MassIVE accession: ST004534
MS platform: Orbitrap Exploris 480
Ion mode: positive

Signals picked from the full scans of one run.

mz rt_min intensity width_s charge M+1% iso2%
619.466 1.14 2.5e5 6 - - -
642.872 1.14 1.8e5 9 - - -
603.604 1.14 1.7e5 9 - - -
631.383 1.14 1.5e5 8 - - -
648.531 1.14 1.3e5 9 - - -
617.545 1.15 3.5e5 9 1 41 -
637.391 1.15 2.3e5 9 - - -
615.139 1.15 2.3e5 9 1 57 -
618.226 1.15 1.9e5 9 - - -
614.428 1.15 1.8e5 9 - - -
617.464 1.15 1.8e5 9 - - -
609.229 1.15 1.4e5 9 - - -
649.534 1.15 1.3e5 9 - - -
623.616 1.15 1.2e5 9 - - -
624.396 1.16 4.0e5 9 - - -
647.342 1.16 3.4e5 9 1 38 -
638.570 1.16 2.3e5 9 - - -
641.621 1.16 1.8e5 9 - - -
604.463 1.16 1.5e5 9 - - -
612.579 1.16 1.5e5 9 - - -
616.532 1.16 1.5e5 9 - - -
639.351 1.16 1.1e5 9 - - -
647.517 1.18 4.2e5 9 1 42 -
623.523 1.18 2.4e5 9 - - -
638.542 1.18 2.3e5 9 - - -
623.496 1.18 2.3e5 9 - - -
633.111 1.18 1.5e5 9 - - -
602.589 1.18 1.4e5 9 - - -
653.282 1.22 6.2e5 9 - - -
695.390 1.22 6.0e5 9 - - -
677.460 1.24 5.6e5 9 - - -
662.467 1.24 3.2e5 7 - - -
656.529 1.25 7.4e5 9 1 42 -
699.407 1.25 5.5e5 9 - - -
678.477 1.25 5.2e5 9 - - -
689.210 1.25 3.0e5 9 - - -
679.547 1.25 2.5e5 9 - - -
669.621 1.26 5.0e5 9 - - -
682.597 1.26 2.6e5 6 - - -
662.540 1.27 2.0e6 9 - - -
694.492 1.27 1.9e6 9 1 49 15
656.582 1.27 8.1e5 9 1 55 -
685.371 1.27 6.9e5 4 - - -
696.648 1.27 6.8e5 9 - - -
663.392 1.27 6.3e5 9 - - -
656.385 1.27 3.5e5 8 - - -
683.431 1.27 2.7e5 9 - - -
691.605 1.28 1.3e6 9 - - -
675.599 1.28 1.2e6 9 - - -
667.488 1.28 1.1e6 9 - - -
665.425 1.28 8.2e5 9 - - -
685.203 1.28 7.1e5 9 - - -
674.289 1.28 5.3e5 9 - - -
670.562 1.28 4.8e5 9 - - -
693.452 1.28 4.2e5 9 - - -
656.306 1.28 3.8e5 9 - - -
673.539 1.28 3.4e5 9 - - -
693.562 1.29 2.1e6 9 1 43 24
686.555 1.29 1.5e6 9 - - -
680.423 1.29 1.2e6 9 - - -
650.467 1.29 1.0e6 9 - - -
663.526 1.29 9.1e5 9 - - -
685.512 1.29 8.2e5 9 - - -
652.466 1.29 3.0e5 9 - - -
670.443 1.31 7.1e5 9 - - -
667.620 1.31 6.5e5 9 - - -
657.504 1.31 4.5e5 9 - - -
674.463 1.31 4.2e5 9 - - -
682.486 1.31 3.9e5 9 - - -
684.545 1.32 1.8e6 9 - - -
691.545 1.32 1.5e6 9 - - -
676.679 1.32 1.3e6 9 1 37 -
697.656 1.32 7.2e5 9 1 42 -
677.510 1.32 5.9e5 9 - - -
659.287 1.32 5.4e5 9 - - -
685.614 1.32 2.9e5 9 - - -
663.629 1.32 2.8e5 9 - - -
654.284 1.32 2.6e5 8 - - -
682.455 1.32 2.5e5 4 - - -
655.302 1.33 7.0e5 9 - - -
669.333 1.33 2.5e5 9 - - -
663.547 1.34 5.5e5 9 - - -
692.610 1.34 4.9e5 9 - - -
659.448 1.34 4.8e5 9 - - -
697.525 1.34 3.9e5 9 - - -
687.201 1.34 3.0e5 5 - - -
671.413 1.34 2.9e5 6 - - -
679.418 1.35 2.7e6 9 - - -
666.485 1.35 1.7e6 9 - - -
665.531 1.35 1.6e6 9 - - -
669.557 1.35 8.3e5 9 - - -
689.448 1.35 5.3e5 9 - - -
652.599 1.35 3.7e5 9 - - -
705.581 1.39 1.1e6 9 - - -
715.584 1.39 8.5e5 9 - - -
716.553 1.39 2.8e5 9 - - -
734.097 1.39 2.4e5 9 - - -
718.254 1.39 2.1e5 9 - - -
719.458 1.39 1.9e5 9 - - -
715.621 1.39 1.9e5 9 - - -
731.541 1.39 1.5e5 6 - - -
713.454 1.39 1.4e5 9 - - -
736.532 1.39 1.3e5 9 - - -
703.660 1.39 1.2e5 9 - - -
700.657 1.39 1.2e5 6 - - -
731.496 1.39 1.2e5 9 - - -
720.587 1.40 1.4e6 9 - - -
701.550 1.40 7.9e5 9 - - -
720.638 1.40 6.6e5 9 - - -
722.596 1.40 6.2e5 9 - - -
743.433 1.40 5.2e5 9 1 47 -
722.548 1.40 3.4e5 9 - - -
714.580 1.40 3.0e5 9 - - -
710.627 1.40 2.4e5 9 - - -
729.559 1.40 1.5e5 9 - - -
746.213 1.40 1.4e5 9 - - -
700.523 1.40 1.3e5 9 - - -
735.394 1.40 1.2e5 9 - - -
711.448 1.40 1.0e5 9 - - -
746.848 1.40 1.0e5 9 - - -
746.699 1.40 9.3e4 4 - - -
742.672 1.40 8.5e4 6 - - -
747.490 1.41 7.1e5 9 - - -
736.485 1.41 5.6e5 9 - - -
740.671 1.41 4.0e5 9 - - -
713.645 1.41 3.1e5 9 - - -
708.503 1.41 2.5e5 9 - - -
738.658 1.41 2.5e5 9 - - -
703.325 1.41 2.5e5 9 - - -
720.496 1.41 2.0e5 9 - - -
738.544 1.41 1.5e5 9 - - -
708.613 1.41 1.4e5 9 - - -
727.401 1.41 9.3e4 9 - - -
719.539 1.43 6.5e5 9 1 50 -
700.556 1.43 5.2e5 9 - - -
709.561 1.43 4.5e5 9 - - -
706.540 1.43 4.5e5 9 1 43 -
729.596 1.43 4.1e5 9 - - -
718.569 1.43 3.5e5 9 - - -
706.488 1.43 2.3e5 9 - - -
740.517 1.43 1.2e5 9 - - -
740.558 1.44 6.4e5 9 1 24 -
744.550 1.44 2.9e5 9 1 36 -
746.508 1.44 2.8e5 9 - - -
734.487 1.44 1.6e5 6 - - -
743.653 1.44 1.3e5 8 - - -
745.673 1.44 1.2e5 9 - - -
702.660 1.44 1.1e5 8 - - -
719.634 1.45 2.1e6 9 - - -
732.550 1.45 7.9e5 9 - - -
702.326 1.45 6.8e5 9 - - -
745.590 1.45 6.1e5 9 - - -
724.492 1.45 4.7e5 9 - - -
739.463 1.45 2.8e5 9 - - -
725.640 1.45 1.8e5 9 - - -
727.659 1.45 1.7e5 9 - - -
738.507 1.45 1.5e5 9 - - -
729.411 1.45 1.4e5 9 - - -
732.269 1.45 1.4e5 9 - - -
713.973 1.45 1.3e5 9 - - -
719.297 1.45 1.1e5 9 - - -
705.328 1.45 9.9e4 8 - - -
707.402 1.45 9.6e4 8 - - -
735.986 1.45 9.6e4 4 - - -
703.573 1.46 8.1e6 9 - - -
703.412 1.46 4.6e6 9 - - -
722.480 1.46 1.3e6 9 - - -
732.612 1.46 8.4e5 9 1 39 14
746.596 1.46 7.2e5 9 1 42 -
742.533 1.46 5.9e5 9 1 51 -
709.449 1.46 4.9e5 9 1 40 -
724.402 1.46 4.1e5 9 - - -
744.492 1.46 3.6e5 9 - - -
748.493 1.46 3.5e5 9 - - -
705.418 1.46 2.9e5 9 - - -
707.363 1.46 2.6e5 9 - - -
700.410 1.46 2.5e5 9 - - -
729.638 1.46 2.0e5 9 - - -
718.535 1.46 1.7e5 9 - - -
744.685 1.46 1.4e5 9 - - -
704.476 1.46 9.9e4 9 - - -
719.390 1.46 9.6e4 8 - - -
718.489 1.46 9.1e4 4 - - -
708.463 1.46 8.0e4 6 - - -
742.572 1.47 1.6e6 9 - - -
748.291 1.47 1.5e6 9 - - -
728.517 1.47 3.8e5 9 1 64 -
745.479 1.47 2.5e5 8 - - -
747.572 1.47 2.1e5 9 - - -
746.565 1.47 2.1e5 9 - - -
730.570 1.47 1.6e5 9 - - -
701.608 1.47 1.6e5 9 - - -
719.256 1.47 9.3e4 4 - - -
748.541 1.48 1.3e6 9 1 34 -
711.540 1.48 8.6e5 9 - - -
722.510 1.48 8.3e5 9 - - -
712.642 1.48 4.8e5 9 - - -
705.540 1.48 4.2e5 9 - - -
737.495 1.48 3.9e5 9 - - -
727.459 1.48 2.8e5 9 1 49 -
741.676 1.48 2.4e5 9 - - -
710.561 1.48 2.3e5 9 - - -
709.682 1.48 1.8e5 9 1 65 -
710.516 1.48 1.4e5 9 - - -
725.441 1.48 9.0e4 7 - - -
702.412 1.50 1.3e7 9 - - -
739.605 1.50 5.1e6 9 - - -
726.559 1.50 4.6e6 9 1 34 -
731.662 1.50 1.1e6 9 - - -
725.398 1.50 5.7e5 9 - - -
707.491 1.50 5.0e5 9 - - -
733.553 1.50 4.3e5 9 - - -
746.376 1.50 3.2e5 9 - - -
716.588 1.50 3.2e5 9 - - -
703.633 1.50 2.4e5 4 - - -
715.545 1.50 2.3e5 9 - - -
748.582 1.50 2.0e5 9 - - -
730.603 1.50 1.4e5 9 - - -
700.374 1.50 1.0e5 6 - - -
707.130 1.50 9.5e4 9 - - -
740.235 1.50 9.4e4 4 - - -
718.633 1.51 4.4e6 9 - - -
745.630 1.51 1.6e6 9 1 37 -
744.586 1.51 1.5e6 9 - - -
735.573 1.51 1.4e6 9 - - -
743.615 1.51 9.6e5 9 1 32 -
737.447 1.51 5.2e5 9 - - -
737.587 1.51 3.2e5 9 - - -
716.652 1.51 1.9e5 9 - - -
717.637 1.51 1.9e5 9 - - -
707.582 1.51 1.8e5 9 - - -
723.600 1.51 1.7e5 9 - - -
732.418 1.51 1.5e5 9 - - -
727.622 1.51 1.2e5 4 - - -
747.288 1.52 9.8e6 9 - - -
712.577 1.52 4.7e6 9 1 29 -
749.508 1.52 4.6e6 9 - - -
721.475 1.52 3.4e6 9 - - -
723.491 1.52 1.2e6 9 - - -
709.512 1.52 3.0e5 9 - - -
728.584 1.52 2.8e5 9 - - -
740.465 1.52 2.6e5 9 - - -
730.532 1.52 2.0e5 9 - - -
748.617 1.52 2.0e5 6 - - -
733.516 1.52 1.9e5 9 - - -
730.638 1.52 1.3e5 9 - - -
743.395 1.52 1.2e5 9 - - -
742.448 1.52 1.1e5 5 - - -
732.354 1.52 1.1e5 4 - - -
774.438 1.56 8.5e5 9 - - -
770.636 1.56 5.8e5 9 - - -
792.588 1.56 5.4e5 8 - - -
778.688 1.56 5.0e5 6 - - -
759.387 1.56 4.1e5 9 - - -
795.507 1.56 4.0e5 8 - - -
768.586 1.57 1.7e6 9 - - -
767.575 1.57 7.9e5 9 - - -
781.709 1.57 6.4e5 9 - - -
790.627 1.58 1.1e6 9 - - -
778.535 1.59 1.3e6 9 - - -
796.647 1.59 6.5e5 9 - - -
753.475 1.59 5.3e5 9 - - -
760.222 1.59 4.8e5 9 - - -
782.284 1.59 3.7e5 6 - - -
765.575 1.60 2.6e6 9 - - -
774.664 1.60 1.9e6 9 - - -
774.239 1.60 1.5e6 9 - - -
786.662 1.60 1.4e6 9 - - -
782.719 1.60 1.1e6 9 - - -
795.725 1.60 9.5e5 9 - - -
758.636 1.60 7.2e5 9 - - -
768.544 1.60 7.1e5 9 - - -
790.688 1.60 6.7e5 9 - - -
781.458 1.60 5.5e5 9 - - -
764.316 1.60 4.6e5 9 - - -
774.410 1.62 1.7e6 9 - - -
786.415 1.62 9.3e5 9 - - -
784.651 1.62 7.7e5 9 - - -
750.579 1.62 6.8e5 9 - - -
788.516 1.62 6.7e5 9 - - -
796.575 1.62 4.8e5 9 - - -
754.309 1.62 3.5e5 5 - - -
772.651 1.63 1.8e6 9 - - -
758.220 1.63 7.4e5 9 - - -
774.392 1.64 1.6e6 9 - - -
757.629 1.64 1.5e6 9 - - -
763.561 1.64 8.4e5 9 - - -
794.499 1.64 8.1e5 9 - - -
759.471 1.64 5.8e5 9 - - -
793.710 1.64 5.4e5 9 - - -
787.459 1.64 4.8e5 9 - - -
769.707 1.65 7.1e5 9 - - -
769.630 1.66 1.2e6 9 - - -
777.534 1.66 7.2e5 9 - - -
755.539 1.66 5.9e5 9 - - -
767.693 1.66 5.9e5 9 - - -
775.667 1.66 5.5e5 9 - - -
779.542 1.66 5.4e5 9 - - -
754.691 1.66 4.4e5 9 - - -
779.591 1.67 2.1e6 9 - - -
794.566 1.67 1.4e6 9 - - -
788.423 1.67 1.0e6 9 - - -
770.601 1.67 6.0e5 9 - - -
767.438 1.69 1.4e6 9 - - -
768.489 1.69 4.4e5 9 - - -
841.470 1.73 1.9e5 9 - - -
809.546 1.75 7.3e5 5 - - -
834.419 1.75 2.1e5 8 - - -
825.617 1.77 2.5e5 4 - - -
820.476 1.78 1.9e5 7 - - -
815.561 1.79 1.7e5 6 - - -
806.458 1.81 2.1e5 5 - - -
828.567 1.82 3.3e5 6 - - -
828.515 1.83 2.2e5 7 - - -
818.507 1.84 2.4e5 9 - - -
875.509 1.92 5.4e5 9 - - -
872.295 1.94 3.5e5 4 - - -
897.680 1.94 3.4e5 6 - - -
877.663 1.94 2.7e5 4 - - -
879.684 1.98 5.0e5 4 - - -
869.373 2.00 2.8e5 5 - - -
896.233 2.02 2.7e5 7 - - -
900.603 2.09 1.8e5 9 - - -
927.188 2.09 1.5e5 7 - - -
939.704 2.10 2.7e5 8 - - -
942.409 2.10 1.0e5 9 - - -
900.498 2.13 5.8e5 6 - - -
912.492 2.13 1.0e5 9 - - -
912.624 2.13 9.2e4 6 - - -
932.699 2.14 2.6e5 6 - - -
916.565 2.14 1.2e5 9 - - -
927.664 2.15 1.6e5 8 - - -
935.108 2.15 9.0e4 6 - - -
923.042 2.15 8.9e4 3 - - -
926.891 2.16 9.8e4 6 - - -
927.958 2.16 9.2e4 7 - - -
943.415 2.16 9.2e4 5 - - -
904.430 2.16 8.6e4 4 - - -
932.771 2.17 2.9e5 6 - - -
947.564 2.17 1.5e5 6 - - -
945.509 2.19 1.3e5 8 - - -
980.697 2.22 8.0e4 3 - - -
955.515 2.23 1.3e5 9 - - -
982.523 2.23 1.1e5 9 - - -
967.487 2.23 8.8e4 9 - - -
981.675 2.25 1.8e5 9 - - -
980.561 2.25 1.7e5 9 - - -
961.382 2.25 1.1e5 9 - - -
971.397 2.26 1.2e5 8 - - -
952.062 2.26 1.0e5 6 - - -
963.380 2.26 9.0e4 9 - - -
956.206 2.27 9.7e4 9 - - -
965.111 2.27 9.1e4 7 - - -
989.515 2.27 8.7e4 8 - - -
997.539 2.27 8.4e4 6 - - -
971.726 2.28 1.0e5 9 - - -
966.682 2.28 9.6e4 7 - - -
965.663 2.28 7.9e4 9 - - -
983.660 2.31 1.1e5 9 - - -
956.013 2.31 1.1e5 9 - - -
956.327 2.31 1.1e5 9 - - -
967.378 2.31 1.0e5 9 - - -
989.389 2.31 1.0e5 9 - - -
998.687 2.31 1.0e5 9 - - -
995.726 2.31 8.0e4 9 - - -
955.429 2.32 2.2e5 8 - - -
961.550 2.32 1.3e5 9 - - -
973.587 2.32 1.2e5 6 - - -
975.771 2.32 9.3e4 7 2 73 -
995.787 2.32 8.0e4 4 - - -
969.736 2.33 1.2e5 9 - - -
993.561 2.33 9.2e4 9 - - -
979.939 2.34 1.7e5 9 - - -
960.654 2.34 1.1e5 9 - - -
987.204 2.35 1.1e5 9 - - -
977.358 2.35 8.4e4 9 - - -
1005.525 2.39 1.3e5 9 - - -
1009.850 2.39 9.8e4 9 - - -
1034.841 2.39 9.3e4 4 - - -
1026.456 2.39 8.6e4 9 - - -
1025.546 2.40 1.5e5 9 - - -
1010.751 2.41 1.2e5 9 1 47 -
1037.874 2.41 1.1e5 9 - - -
1031.821 2.41 1.1e5 9 1 62 -
1016.569 2.41 9.1e4 4 - - -
1013.876 2.41 8.7e4 9 - - -
1009.600 2.41 8.5e4 4 - - -
1029.585 2.41 8.5e4 9 - - -
1030.672 2.42 1.7e5 5 - - -
1009.381 2.42 1.1e5 8 - - -
1028.832 2.42 8.2e4 4 - - -
1047.424 2.42 7.8e4 9 - - -
1020.750 2.44 1.7e5 9 - - -
1031.734 2.44 1.0e5 9 1 81 -
1022.429 2.44 7.9e4 9 1 76 -
1040.116 2.44 7.9e4 6 - - -
1007.661 2.45 1.4e5 9 - - -
1033.910 2.45 1.1e5 9 1 72 -
1037.945 2.45 9.8e4 9 - - -
1006.767 2.45 9.6e4 6 - - -
